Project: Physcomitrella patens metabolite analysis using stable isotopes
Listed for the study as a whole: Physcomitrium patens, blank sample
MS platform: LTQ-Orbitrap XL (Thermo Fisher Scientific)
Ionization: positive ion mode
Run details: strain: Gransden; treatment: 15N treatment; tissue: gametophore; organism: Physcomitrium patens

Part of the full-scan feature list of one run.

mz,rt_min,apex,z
1110.050,36.51,1.7e6,2
1109.801,36.51,1.2e6,2
432.238,37.00,1.9e6,1
387.180,37.03,1.0e7,1
404.207,37.03,3.7e6,-
790.380,37.03,2.7e6,1
405.205,37.03,1.4e6,1
489.227,37.03,1.1e6,1
249.206,37.25,4.8e6,1
219.187,37.74,1.2e6,1
256.300,37.86,2.4e6,1
225.196,38.06,1.4e7,1
599.409,38.06,9.9e6,1
449.385,38.06,3.5e6,1
471.295,39.47,1.9e6,1
520.340,39.77,2.2e6,-
521.337,39.77,2.0e6,1
275.201,39.84,1.4e6,1
215.158,40.39,7.2e6,1
599.410,40.71,1.1e7,1
284.332,40.83,4.0e6,1
1141.644,41.06,1.5e6,-
271.242,41.16,1.1e7,1
289.253,41.16,1.9e6,1
1142.312,41.22,1.3e6,1
1141.978,41.33,1.7e6,-
358.369,41.36,1.6e6,1
617.515,41.36,1.2e6,1
440.411,41.66,2.0e6,1
455.291,41.77,3.0e6,1
583.417,42.30,1.9e7,1
497.340,42.30,7.3e6,1
496.342,42.30,6.5e6,-
468.443,44.09,2.1e6,1
200.202,44.28,2.2e7,1
594.379,45.46,1.2e6,-
681.483,45.68,1.1e6,-
601.427,46.10,1.6e6,1
583.417,46.10,1.6e6,1
804.541,46.32,3.6e6,1
338.342,47.50,1.8e7,1
568.429,47.73,1.4e6,-
551.426,47.94,9.2e6,1
284.296,48.96,1.4e6,1
685.423,49.16,1.3e6,1
226.160,49.39,2.7e6,1
228.233,49.59,5.0e6,1
604.437,49.98,1.2e6,-
605.441,49.98,1.2e6,-
409.275,50.01,1.5e6,1
599.412,50.20,1.8e6,1
551.427,50.36,2.3e6,1
274.160,50.43,2.3e6,1
589.485,51.73,1.8e6,1
280.265,51.77,1.1e6,1
583.417,51.88,1.1e6,1
586.427,54.27,1.1e6,-
599.411,54.39,1.3e7,1
583.417,54.45,1.5e6,-
282.222,54.58,1.0e7,1
600.423,55.17,1.3e6,1
282.283,55.33,2.2e6,1
597.270,56.43,3.6e6,1
820.601,56.78,1.4e6,1
599.415,56.78,1.2e6,1
749.480,56.86,2.7e6,1
430.251,56.89,1.8e6,-
